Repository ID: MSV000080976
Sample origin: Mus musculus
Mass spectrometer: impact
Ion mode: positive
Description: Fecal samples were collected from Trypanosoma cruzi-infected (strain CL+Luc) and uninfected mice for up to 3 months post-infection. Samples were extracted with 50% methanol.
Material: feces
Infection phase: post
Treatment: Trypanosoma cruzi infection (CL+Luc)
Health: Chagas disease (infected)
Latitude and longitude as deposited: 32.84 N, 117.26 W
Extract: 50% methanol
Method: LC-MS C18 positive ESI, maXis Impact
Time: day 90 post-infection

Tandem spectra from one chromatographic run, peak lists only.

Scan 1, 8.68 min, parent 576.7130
m/z | Relative intensity
87.052 | 5
89.067 | 5
103.045 | 4
115.080 | 3
117.096 | 11
175.138 | 9
233.179 | 5
313.209 | 6
331.208 | 7
349.188 | 4
371.244 | 4
389.248 | 16
407.231 | 5
447.292 | 10
465.267 | 4
505.334 | 8
523.311 | 3
534.339 | 5
563.373 | 5
574.358 | 4
574.699 | 7
576.714 | 100

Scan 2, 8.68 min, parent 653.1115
m/z | Relative intensity
89.067 | 21
117.098 | 100
133.093 | 72
157.126 | 38
175.137 | 48
177.118 | 28
233.177 | 26
313.202 | 25
389.250 | 48
393.214 | 21
447.296 | 32
505.328 | 27
525.285 | 23
563.364 | 22
579.375 | 21
595.399 | 67
595.729 | 45
596.074 | 30
649.749 | 21
650.089 | 51
650.420 | 57
650.754 | 31

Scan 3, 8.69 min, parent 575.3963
m/z | Relative intensity
87.051 | 66
103.047 | 29
117.097 | 100
133.089 | 29
157.127 | 28
175.139 | 71
313.203 | 33
331.210 | 40
349.185 | 34
389.255 | 86
407.224 | 33
429.280 | 31
445.280 | 37
447.295 | 94
448.293 | 39
505.335 | 79
537.287 | 27
563.373 | 35
572.036 | 43
572.368 | 40
573.344 | 29
573.440 | 75

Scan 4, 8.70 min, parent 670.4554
m/z | Relative intensity
99.088 | 2
117.096 | 6
157.127 | 2
175.137 | 4
186.129 | 2
233.177 | 3
313.203 | 4
331.210 | 2
389.254 | 6
390.257 | 2
447.294 | 9
448.295 | 2
505.337 | 5
563.377 | 4
610.075 | 4
610.411 | 4
610.745 | 2
621.418 | 3
622.419 | 2
627.361 | 2
668.753 | 4
670.456 | 100

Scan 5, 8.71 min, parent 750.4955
m/z | Relative intensity
99.087 | 2
117.096 | 5
157.109 | 3
157.127 | 2
175.139 | 3
186.128 | 3
233.178 | 3
389.256 | 4
433.242 | 2
447.292 | 3
491.284 | 3
505.334 | 2
549.325 | 2
607.370 | 3
665.411 | 3
723.458 | 2
747.486 | 11
747.822 | 13
748.156 | 8
748.489 | 5
748.829 | 2
750.495 | 100

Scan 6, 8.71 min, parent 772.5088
m/z | Relative intensity
99.086 | 3
115.081 | 3
117.097 | 8
157.108 | 2
157.127 | 3
175.138 | 10
186.130 | 4
215.152 | 2
233.180 | 3
313.204 | 3
331.208 | 2
361.182 | 2
389.255 | 4
419.224 | 3
447.294 | 4
505.340 | 4
535.312 | 3
563.375 | 3
593.352 | 3
651.393 | 3
767.472 | 2
772.507 | 100

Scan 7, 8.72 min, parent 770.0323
m/z | Relative intensity
87.052 | 21
99.086 | 30
103.045 | 31
115.081 | 33
117.098 | 74
131.077 | 20
147.072 | 19
157.110 | 21
157.128 | 28
175.139 | 72
186.127 | 22
233.178 | 32
389.256 | 28
447.292 | 23
477.273 | 19
505.333 | 21
621.421 | 20
766.021 | 23
766.520 | 100
767.027 | 47
767.480 | 29
768.466 | 19

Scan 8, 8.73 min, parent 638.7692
m/z | Relative intensity
59.059 | 22
87.051 | 23
89.066 | 27
99.088 | 32
117.097 | 100
133.091 | 53
175.137 | 45
233.179 | 38
313.202 | 33
331.213 | 25
371.239 | 21
389.253 | 69
429.281 | 26
447.295 | 59
481.271 | 25
505.342 | 36
539.302 | 29
563.377 | 39
597.351 | 32
621.421 | 25
635.411 | 31
635.738 | 24

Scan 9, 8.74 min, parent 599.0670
m/z | Relative intensity
117.097 | 30
133.093 | 15
175.139 | 17
233.176 | 10
313.204 | 10
331.213 | 11
363.166 | 19
367.207 | 10
389.254 | 29
447.295 | 30
479.250 | 13
483.288 | 11
505.339 | 21
512.306 | 11
563.378 | 20
581.386 | 11
595.332 | 13
595.711 | 21
596.057 | 100
596.390 | 100
596.726 | 46
597.061 | 19

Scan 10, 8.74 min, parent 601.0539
m/z | Relative intensity
103.046 | 4
117.098 | 11
133.091 | 3
175.137 | 9
313.202 | 6
331.211 | 7
363.168 | 7
371.243 | 5
389.255 | 10
390.258 | 4
447.297 | 10
454.269 | 4
483.294 | 4
505.333 | 8
506.341 | 3
512.319 | 5
537.301 | 3
541.335 | 4
563.373 | 4
595.338 | 4
599.362 | 4
601.053 | 100

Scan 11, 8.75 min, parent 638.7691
m/z | Relative intensity
99.087 | 24
115.081 | 25
117.098 | 100
133.091 | 44
157.129 | 32
175.139 | 81
233.180 | 30
313.201 | 33
331.215 | 43
371.242 | 36
389.254 | 69
390.255 | 28
426.251 | 28
447.295 | 90
455.275 | 33
505.332 | 60
563.379 | 57
597.348 | 43
621.419 | 40
635.077 | 28
635.407 | 90
635.745 | 47

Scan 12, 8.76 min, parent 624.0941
m/z | Relative intensity
87.051 | 34
115.082 | 38
117.097 | 94
133.093 | 41
144.081 | 31
175.138 | 96
233.178 | 45
313.201 | 47
331.211 | 34
371.240 | 33
389.252 | 100
404.242 | 36
437.237 | 38
447.293 | 80
495.279 | 34
505.332 | 63
563.377 | 51
611.362 | 74
620.735 | 29
621.070 | 36
621.410 | 71
622.031 | 51

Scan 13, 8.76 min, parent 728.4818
m/z | Relative intensity
87.052 | 2
117.060 | 2
117.097 | 5
133.091 | 1
157.110 | 2
157.126 | 2
175.138 | 4
186.127 | 2
233.180 | 2
331.178 | 2
331.215 | 3
389.216 | 2
389.253 | 4
447.268 | 3
505.301 | 2
505.341 | 2
563.345 | 3
621.388 | 3
679.430 | 3
699.474 | 2
703.793 | 2
728.482 | 100

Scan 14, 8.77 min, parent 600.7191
m/z | Relative intensity
81.040 | 4
115.081 | 6
117.097 | 13
133.092 | 3
175.138 | 10
177.120 | 3
233.179 | 4
313.203 | 5
331.211 | 5
363.161 | 5
371.240 | 3
389.254 | 8
396.223 | 4
421.204 | 5
447.295 | 11
448.293 | 3
505.338 | 8
541.332 | 3
563.376 | 7
595.336 | 6
597.390 | 6
600.719 | 100

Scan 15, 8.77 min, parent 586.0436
m/z | Relative intensity
103.048 | 5
115.080 | 3
117.098 | 10
175.138 | 8
299.143 | 10
313.202 | 7
319.141 | 7
331.211 | 7
371.249 | 6
377.177 | 8
389.255 | 14
447.296 | 13
461.276 | 7
490.293 | 3
505.338 | 7
519.318 | 4
551.310 | 5
563.373 | 6
582.366 | 5
582.871 | 18
583.385 | 13
586.043 | 100

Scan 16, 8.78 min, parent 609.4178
m/z | Relative intensity
99.086 | 23
117.098 | 85
133.092 | 41
175.138 | 75
233.179 | 33
255.161 | 28
313.202 | 30
331.215 | 48
371.242 | 28
389.253 | 85
393.211 | 39
447.294 | 100
448.298 | 27
451.254 | 28
498.810 | 24
505.336 | 72
509.298 | 31
556.358 | 28
563.381 | 33
567.337 | 31
606.063 | 35
606.393 | 33

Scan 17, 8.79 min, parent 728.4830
m/z | Relative intensity
99.087 | 2
115.081 | 2
117.062 | 3
117.097 | 7
157.111 | 2
157.127 | 2
175.104 | 2
175.139 | 5
186.129 | 3
233.180 | 3
331.210 | 2
389.218 | 3
389.253 | 5
447.291 | 4
505.322 | 3
563.375 | 3
621.392 | 3
622.390 | 2
699.477 | 2
703.457 | 2
703.793 | 3
728.483 | 100

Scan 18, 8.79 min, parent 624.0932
m/z | Relative intensity
117.097 | 33
133.091 | 29
157.110 | 21
175.137 | 40
177.118 | 22
313.203 | 28
331.209 | 23
389.253 | 81
433.264 | 24
447.296 | 40
448.301 | 24
491.306 | 23
505.334 | 44
553.312 | 29
563.376 | 25
611.361 | 35
620.401 | 35
620.735 | 100
621.068 | 87
621.408 | 61
621.742 | 20
622.039 | 35

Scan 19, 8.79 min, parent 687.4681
m/z | Relative intensity
87.052 | 47
89.067 | 33
99.087 | 59
115.083 | 44
117.097 | 100
133.092 | 71
157.128 | 52
175.138 | 78
177.118 | 75
347.210 | 33
391.228 | 36
447.295 | 38
505.332 | 33
629.423 | 81
629.761 | 86
630.094 | 57
637.409 | 36
639.396 | 42
680.426 | 37
684.099 | 48
684.444 | 58
684.784 | 39

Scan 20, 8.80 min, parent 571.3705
m/z | Relative intensity
81.040 | 4
115.081 | 6
117.097 | 14
133.092 | 7
157.109 | 3
157.127 | 3
175.140 | 7
233.180 | 4
313.202 | 9
331.208 | 6
333.152 | 6
363.206 | 3
371.248 | 4
381.229 | 4
389.253 | 13
391.207 | 5
447.296 | 9
505.332 | 9
526.322 | 3
561.359 | 5
565.321 | 3
571.369 | 100

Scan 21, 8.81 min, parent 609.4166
m/z | Relative intensity
87.051 | 68
89.066 | 29
99.087 | 51
117.097 | 99
133.091 | 39
157.127 | 26
175.139 | 73
233.176 | 28
313.201 | 53
331.214 | 32
371.241 | 27
389.253 | 96
393.211 | 48
440.274 | 25
447.291 | 68
451.247 | 30
505.333 | 54
527.335 | 25
563.372 | 67
605.729 | 35
606.060 | 100
606.392 | 57

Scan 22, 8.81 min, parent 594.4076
m/z | Relative intensity
87.051 | 28
117.098 | 86
175.138 | 60
177.117 | 31
233.179 | 32
313.201 | 28
331.214 | 34
349.187 | 36
371.250 | 31
389.253 | 100
447.292 | 63
465.269 | 35
505.334 | 60
563.372 | 30
581.351 | 31
591.048 | 47
591.388 | 48
591.722 | 38
591.885 | 29
592.054 | 28
592.136 | 36
592.384 | 33

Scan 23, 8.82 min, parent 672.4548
m/z | Relative intensity
89.068 | 3
99.087 | 3
117.098 | 9
133.092 | 7
157.128 | 3
166.099 | 3
175.139 | 5
177.117 | 6
233.179 | 5
389.250 | 4
405.251 | 3
447.295 | 3
614.750 | 3
615.078 | 4
615.411 | 3
623.402 | 3
669.099 | 4
669.447 | 17
669.773 | 7
669.954 | 9
670.100 | 4
670.458 | 100

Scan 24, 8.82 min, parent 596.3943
m/z | Relative intensity
87.052 | 5
89.067 | 4
103.045 | 3
117.097 | 9
142.944 | 4
175.138 | 10
186.129 | 4
233.181 | 4
313.204 | 4
331.212 | 5
349.187 | 5
371.246 | 4
389.253 | 15
407.230 | 4
447.289 | 15
448.297 | 5
505.330 | 11
523.317 | 3
563.373 | 10
581.359 | 6
594.046 | 3
596.394 | 100

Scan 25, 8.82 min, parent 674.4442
m/z | Relative intensity
87.053 | 5
89.067 | 5
99.088 | 4
117.098 | 16
133.091 | 10
157.127 | 5
175.139 | 9
177.118 | 6
389.253 | 11
447.291 | 5
505.331 | 7
614.746 | 5
641.436 | 4
670.960 | 47
671.461 | 31
671.757 | 8
671.961 | 8
672.088 | 5
672.418 | 9
672.469 | 5
672.740 | 7
674.442 | 100

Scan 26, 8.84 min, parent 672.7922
m/z | Relative intensity
87.051 | 7
89.068 | 4
99.087 | 6
115.082 | 5
117.098 | 16
133.092 | 12
157.127 | 4
175.138 | 11
177.117 | 5
313.203 | 4
331.212 | 5
389.257 | 7
447.293 | 10
505.333 | 7
563.374 | 4
614.748 | 6
641.373 | 4
669.440 | 11
669.765 | 7
669.953 | 11
670.456 | 100
670.958 | 70

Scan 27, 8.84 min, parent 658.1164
m/z | Relative intensity
87.051 | 28
89.067 | 48
99.087 | 50
115.081 | 34
117.098 | 100
133.092 | 87
157.129 | 43
175.139 | 69
177.118 | 46
233.178 | 32
255.159 | 26
389.250 | 68
419.261 | 30
447.298 | 64
505.333 | 46
563.380 | 37
600.065 | 27
651.419 | 30
654.757 | 84
655.095 | 90
655.426 | 64
655.929 | 35

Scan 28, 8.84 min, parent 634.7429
m/z | Relative intensity
99.086 | 5
103.045 | 5
115.082 | 4
117.098 | 12
133.091 | 9
175.139 | 8
313.201 | 5
331.209 | 4
371.242 | 4
389.213 | 4
389.255 | 8
407.197 | 4
447.259 | 5
447.291 | 7
505.329 | 8
534.323 | 4
563.341 | 6
621.412 | 5
631.082 | 4
631.410 | 5
632.398 | 3
634.742 | 100

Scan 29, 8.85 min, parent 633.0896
m/z | Relative intensity
103.046 | 6
117.097 | 23
133.092 | 9
175.138 | 12
233.180 | 8
313.204 | 10
331.208 | 7
389.255 | 17
407.190 | 8
447.265 | 8
447.295 | 15
476.282 | 7
505.336 | 11
563.366 | 8
610.729 | 6
621.417 | 8
629.728 | 12
630.081 | 100
630.414 | 88
630.749 | 56
631.080 | 31
631.416 | 13

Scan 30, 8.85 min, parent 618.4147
m/z | Relative intensity
99.088 | 17
115.081 | 22
117.097 | 45
133.092 | 31
175.138 | 27
233.178 | 28
331.214 | 15
363.163 | 18
371.245 | 25
389.253 | 44
421.206 | 18
447.294 | 48
448.297 | 19
505.332 | 21
563.375 | 19
596.060 | 16
596.390 | 17
615.057 | 17
615.399 | 100
615.732 | 86
616.067 | 49
616.391 | 19

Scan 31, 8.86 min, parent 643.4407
m/z | Relative intensity
89.068 | 45
99.088 | 30
115.082 | 22
117.097 | 75
133.091 | 33
175.138 | 40
177.117 | 32
233.179 | 24
371.245 | 19
389.251 | 38
419.260 | 21
433.263 | 24
447.293 | 51
505.333 | 41
563.376 | 29
593.384 | 22
611.362 | 20
621.419 | 20
637.416 | 19
640.085 | 60
640.418 | 100
640.755 | 37

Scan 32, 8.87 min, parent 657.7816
m/z | Relative intensity
87.051 | 28
99.086 | 28
115.082 | 29
117.097 | 100
133.092 | 60
175.138 | 59
177.118 | 41
233.177 | 36
313.201 | 44
331.214 | 36
389.251 | 79
447.292 | 91
505.334 | 57
539.306 | 26
563.378 | 41
597.343 | 32
600.387 | 28
621.421 | 51
654.420 | 70
654.758 | 93
655.089 | 35
655.431 | 67

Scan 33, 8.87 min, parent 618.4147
m/z | Relative intensity
115.081 | 9
117.097 | 30
133.091 | 9
157.127 | 9
175.138 | 15
313.201 | 15
331.211 | 10
363.168 | 11
371.242 | 9
389.255 | 25
421.209 | 9
447.294 | 27
454.269 | 12
505.334 | 18
537.287 | 10
595.332 | 12
615.061 | 12
615.403 | 92
615.740 | 100
616.075 | 54
616.408 | 28
616.740 | 9

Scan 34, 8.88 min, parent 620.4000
m/z | Relative intensity
87.052 | 4
99.088 | 5
115.082 | 4
117.098 | 18
175.139 | 8
177.118 | 3
233.180 | 3
313.202 | 5
331.211 | 6
363.164 | 5
371.245 | 4
389.254 | 9
421.208 | 5
425.251 | 4
447.297 | 11
505.337 | 11
512.313 | 4
541.334 | 3
563.376 | 5
570.356 | 3
599.374 | 3
620.401 | 100

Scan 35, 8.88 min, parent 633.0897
m/z | Relative intensity
103.045 | 2
115.081 | 3
117.097 | 8
133.093 | 4
175.137 | 4
177.115 | 4
233.180 | 3
338.088 | 2
389.254 | 5
407.195 | 3
447.296 | 8
467.307 | 2
505.330 | 5
563.383 | 4
621.412 | 3
629.392 | 3
629.735 | 7
630.081 | 96
630.417 | 100
630.751 | 56
631.083 | 23
631.413 | 12

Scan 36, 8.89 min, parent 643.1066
m/z | Relative intensity
115.081 | 34
117.097 | 86
133.092 | 66
157.128 | 29
175.138 | 58
177.118 | 30
233.181 | 27
313.201 | 34
331.213 | 30
389.254 | 58
433.271 | 27
447.297 | 91
491.299 | 32
495.279 | 30
505.335 | 59
563.376 | 47
621.421 | 38
639.748 | 61
640.083 | 96
640.416 | 100
640.754 | 39
641.437 | 29

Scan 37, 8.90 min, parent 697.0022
m/z | Relative intensity
99.087 | 21
115.082 | 29
117.098 | 75
157.110 | 22
157.128 | 28
175.138 | 43
186.129 | 33
233.180 | 28
313.202 | 24
331.213 | 19
389.255 | 42
447.295 | 55
505.336 | 56
506.338 | 16
563.375 | 36
621.416 | 34
679.462 | 38
693.456 | 77
693.790 | 100
694.125 | 71
694.458 | 37
694.784 | 18

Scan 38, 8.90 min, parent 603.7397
m/z | Relative intensity
87.050 | 17
89.066 | 9
103.046 | 10
117.097 | 32
157.109 | 9
175.139 | 20
313.201 | 18
331.213 | 9
371.246 | 10
377.182 | 12
389.253 | 20
429.279 | 9
447.294 | 33
505.333 | 23
519.311 | 9
563.379 | 11
600.382 | 16
600.729 | 100
601.063 | 93
601.399 | 50
601.736 | 26
602.071 | 10

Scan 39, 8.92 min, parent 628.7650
m/z | Relative intensity
117.098 | 57
133.092 | 27
157.128 | 22
175.138 | 41
223.068 | 54
225.048 | 22
285.013 | 37
299.064 | 66
313.199 | 22
355.074 | 100
356.073 | 33
357.071 | 24
359.031 | 34
389.254 | 41
393.212 | 29
447.292 | 49
505.337 | 37
509.295 | 19
563.377 | 26
621.415 | 23
625.388 | 45
625.742 | 33

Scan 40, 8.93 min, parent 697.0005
m/z | Relative intensity
99.087 | 4
115.082 | 5
117.097 | 12
133.093 | 5
157.111 | 5
157.126 | 4
175.138 | 11
177.119 | 3
313.201 | 4
331.215 | 4
389.255 | 9
447.293 | 12
505.335 | 7
563.377 | 8
621.421 | 7
679.455 | 4
693.454 | 69
693.789 | 100
694.123 | 65
694.460 | 33
694.791 | 14
695.127 | 7

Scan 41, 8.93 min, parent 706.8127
m/z | Relative intensity
87.051 | 38
89.067 | 48
99.087 | 48
115.081 | 39
117.098 | 93
133.092 | 100
144.082 | 54
175.137 | 77
177.117 | 82
233.180 | 36
389.254 | 49
505.333 | 39
563.372 | 33
639.395 | 39
648.767 | 47
649.103 | 59
649.435 | 37
670.459 | 56
681.433 | 36
703.455 | 55
703.793 | 82
704.132 | 41

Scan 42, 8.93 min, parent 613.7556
m/z | Relative intensity
89.066 | 19
99.087 | 22
115.082 | 19
117.097 | 51
133.092 | 20
175.139 | 29
177.118 | 20
313.200 | 20
331.211 | 20
349.187 | 26
389.250 | 38
407.229 | 19
418.259 | 18
447.293 | 51
505.336 | 40
563.376 | 37
581.354 | 18
610.399 | 31
610.732 | 35
611.070 | 39
611.392 | 100
611.891 | 63

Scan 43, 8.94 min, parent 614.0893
m/z | Relative intensity
87.052 | 24
115.081 | 34
117.097 | 74
133.092 | 43
175.139 | 52
177.118 | 28
233.180 | 26
313.203 | 33
331.210 | 40
349.186 | 33
389.254 | 68
447.294 | 93
448.299 | 27
505.336 | 61
523.309 | 39
563.370 | 43
581.352 | 44
610.735 | 53
611.068 | 48
611.393 | 100
611.891 | 66
612.396 | 51

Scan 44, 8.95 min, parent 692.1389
m/z | Relative intensity
87.051 | 41
89.067 | 28
99.087 | 38
115.082 | 42
117.097 | 100
133.092 | 64
175.138 | 52
177.118 | 37
233.179 | 41
389.252 | 51
391.233 | 28
447.294 | 46
477.305 | 29
505.336 | 34
563.374 | 35
621.414 | 29
634.427 | 34
679.456 | 28
688.783 | 49
689.118 | 82
689.452 | 57
689.783 | 27

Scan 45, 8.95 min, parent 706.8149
m/z | Relative intensity
87.052 | 51
89.068 | 72
117.099 | 100
133.092 | 81
144.082 | 46
157.126 | 64
175.138 | 93
186.128 | 47
188.109 | 39
233.181 | 41
313.203 | 39
331.211 | 44
389.251 | 59
447.296 | 59
505.334 | 70
648.774 | 50
649.108 | 85
670.456 | 55
703.122 | 48
703.460 | 96
703.795 | 72
704.117 | 47

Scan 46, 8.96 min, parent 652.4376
m/z | Relative intensity
87.050 | 21
99.087 | 21
103.044 | 17
115.081 | 18
117.098 | 62
133.091 | 31
175.139 | 32
331.217 | 19
389.218 | 21
389.252 | 31
447.291 | 28
505.337 | 25
563.370 | 23
621.421 | 17
630.086 | 33
630.417 | 22
648.753 | 16
649.076 | 33
649.422 | 100
649.757 | 74
650.094 | 58
650.416 | 31

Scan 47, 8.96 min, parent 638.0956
m/z | Relative intensity
87.051 | 81
89.067 | 25
103.047 | 25
115.082 | 30
117.097 | 85
133.092 | 41
175.137 | 49
389.252 | 51
447.294 | 56
505.338 | 31
563.377 | 43
615.405 | 30
615.746 | 37
616.077 | 30
617.414 | 29
621.423 | 25
634.741 | 72
635.078 | 100
635.150 | 59
635.411 | 80
635.743 | 28
636.153 | 39

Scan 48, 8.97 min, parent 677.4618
m/z | Relative intensity
89.065 | 35
99.086 | 40
115.080 | 46
117.097 | 96
133.092 | 75
157.127 | 30
175.139 | 52
177.117 | 57
349.186 | 32
447.290 | 37
505.336 | 33
507.314 | 28
521.328 | 33
551.345 | 29
579.371 | 35
621.420 | 29
623.392 | 29
667.420 | 33
674.112 | 74
674.441 | 100
674.777 | 43
675.109 | 33

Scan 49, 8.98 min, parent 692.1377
m/z | Relative intensity
87.051 | 35
99.087 | 51
115.081 | 47
117.098 | 100
133.092 | 47
157.127 | 53
166.095 | 31
175.139 | 98
177.116 | 45
233.177 | 48
331.210 | 38
389.252 | 62
447.296 | 62
505.334 | 60
563.377 | 49
621.411 | 41
679.463 | 33
688.448 | 62
688.785 | 93
689.113 | 78
689.450 | 55
689.783 | 30

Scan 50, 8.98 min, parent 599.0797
m/z | Relative intensity
117.097 | 92
133.092 | 33
175.138 | 70
177.119 | 47
233.179 | 50
305.158 | 42
313.203 | 41
331.210 | 46
363.203 | 43
371.241 | 39
389.251 | 64
421.242 | 38
447.293 | 100
483.308 | 37
505.337 | 68
563.380 | 52
595.370 | 56
595.639 | 51
595.718 | 50
595.883 | 33
596.049 | 65
596.388 | 80

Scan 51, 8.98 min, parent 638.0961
m/z | Relative intensity
87.051 | 61
99.087 | 26
117.098 | 68
133.093 | 27
175.138 | 54
177.117 | 24
233.179 | 23
313.198 | 24
389.254 | 49
425.246 | 28
447.295 | 49
505.334 | 44
563.379 | 24
615.404 | 28
615.740 | 22
621.416 | 23
634.742 | 72
635.082 | 100
635.152 | 27
635.414 | 55
635.737 | 45
636.076 | 25

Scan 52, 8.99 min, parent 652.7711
m/z | Relative intensity
87.051 | 5
99.088 | 8
103.047 | 5
115.082 | 12
117.097 | 18
157.126 | 5
175.137 | 12
233.182 | 7
313.200 | 8
331.210 | 7
389.253 | 10
447.291 | 12
505.330 | 10
563.371 | 10
621.418 | 5
639.356 | 6
649.077 | 6
649.427 | 75
649.761 | 100
650.096 | 65
650.432 | 33
650.764 | 16

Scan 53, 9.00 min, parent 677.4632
m/z | Relative intensity
89.067 | 37
99.087 | 34
115.081 | 27
117.097 | 100
133.091 | 64
157.111 | 25
157.128 | 39
175.137 | 64
177.118 | 40
233.177 | 33
389.252 | 46
433.253 | 26
447.293 | 72
505.334 | 38
535.353 | 28
563.375 | 39
607.403 | 31
621.412 | 29
673.772 | 28
674.109 | 42
674.443 | 87
674.775 | 29

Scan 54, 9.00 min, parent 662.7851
m/z | Relative intensity
89.066 | 33
99.087 | 33
115.082 | 36
117.097 | 85
133.092 | 100
144.083 | 46
157.127 | 44
175.138 | 82
177.116 | 37
233.179 | 40
313.205 | 33
447.290 | 57
463.287 | 30
477.301 | 30
505.332 | 59
563.372 | 34
637.413 | 33
639.404 | 32
659.434 | 98
659.768 | 100
660.100 | 80
660.436 | 40

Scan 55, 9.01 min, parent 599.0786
m/z | Relative intensity
99.086 | 14
115.081 | 18
117.096 | 30
133.091 | 18
157.129 | 18
175.142 | 24
313.201 | 13
363.202 | 20
371.244 | 17
389.255 | 46
425.265 | 15
447.295 | 32
483.310 | 14
503.323 | 15
505.334 | 34
563.384 | 17
595.381 | 40
595.720 | 100
596.059 | 98
596.140 | 14
596.393 | 49
596.729 | 27

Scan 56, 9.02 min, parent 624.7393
m/z | Relative intensity
87.050 | 7
99.087 | 4
103.045 | 4
115.081 | 4
117.097 | 11
133.092 | 4
175.138 | 9
233.179 | 5
319.135 | 4
389.252 | 12
429.291 | 3
432.260 | 4
435.224 | 4
447.292 | 15
448.302 | 4
461.277 | 5
505.335 | 12
563.372 | 9
609.347 | 4
621.418 | 10
622.031 | 5
624.738 | 100

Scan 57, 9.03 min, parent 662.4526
m/z | Relative intensity
89.067 | 48
99.087 | 40
115.082 | 42
117.097 | 100
133.092 | 65
157.126 | 34
175.138 | 54
177.117 | 39
233.180 | 30
331.211 | 35
389.252 | 57
433.271 | 30
437.237 | 34
447.294 | 77
505.336 | 60
563.377 | 50
607.403 | 26
621.417 | 40
659.091 | 40
659.434 | 100
659.766 | 66
660.101 | 36

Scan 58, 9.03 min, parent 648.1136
m/z | Relative intensity
87.051 | 37
89.066 | 27
99.086 | 26
115.079 | 29
117.097 | 74
133.092 | 46
157.127 | 34
175.139 | 65
177.118 | 24
233.180 | 40
371.243 | 25
389.251 | 42
447.292 | 37
505.334 | 38
563.378 | 39
607.404 | 23
621.416 | 26
623.396 | 23
644.755 | 72
645.095 | 100
645.426 | 44
645.764 | 30

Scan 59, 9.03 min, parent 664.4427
m/z | Relative intensity
87.051 | 5
99.087 | 5
115.082 | 4
117.097 | 14
133.092 | 7
175.138 | 9
233.178 | 5
313.203 | 5
375.220 | 4
389.253 | 12
447.296 | 11
462.288 | 4
495.278 | 5
505.335 | 10
520.323 | 4
549.349 | 4
563.375 | 8
607.395 | 4
609.421 | 4
621.421 | 7
661.748 | 5
664.439 | 100

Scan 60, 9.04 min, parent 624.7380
m/z | Relative intensity
87.051 | 7
99.088 | 5
103.044 | 5
115.081 | 6
117.098 | 12
133.093 | 7
175.136 | 8
233.180 | 7
319.140 | 5
331.212 | 5
377.179 | 4
389.253 | 11
447.294 | 10
461.273 | 7
490.297 | 5
505.337 | 8
551.308 | 5
563.374 | 6
621.417 | 12
622.030 | 8
622.417 | 5
624.737 | 100

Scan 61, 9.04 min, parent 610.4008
m/z | Relative intensity
87.051 | 6
103.045 | 6
117.097 | 15
157.110 | 4
157.129 | 5
175.138 | 9
233.184 | 4
331.214 | 6
371.246 | 6
389.253 | 10
391.196 | 7
439.265 | 6
445.281 | 4
447.294 | 13
448.297 | 4
468.283 | 6
505.335 | 12
506.336 | 4
507.285 | 4
563.377 | 9
586.059 | 4
610.397 | 100

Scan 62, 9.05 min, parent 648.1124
m/z | Relative intensity
87.052 | 30
89.066 | 29
115.082 | 28
117.097 | 100
133.091 | 56
157.128 | 36
175.138 | 44
177.118 | 32
313.202 | 25
331.212 | 26
389.253 | 60
393.209 | 28
447.296 | 60
505.336 | 55
563.378 | 43
567.339 | 22
621.421 | 42
625.383 | 32
644.754 | 50
645.092 | 54
645.428 | 36
645.763 | 25

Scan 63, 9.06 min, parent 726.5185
m/z | Relative intensity
87.051 | 21
99.087 | 36
115.082 | 36
117.097 | 100
133.091 | 34
157.110 | 28
157.127 | 30
175.138 | 88
177.118 | 22
186.130 | 33
233.179 | 39
313.201 | 20
331.213 | 27
371.243 | 19
389.254 | 45
447.296 | 83
505.334 | 49
563.379 | 55
621.421 | 40
679.458 | 28
723.142 | 20
723.479 | 32
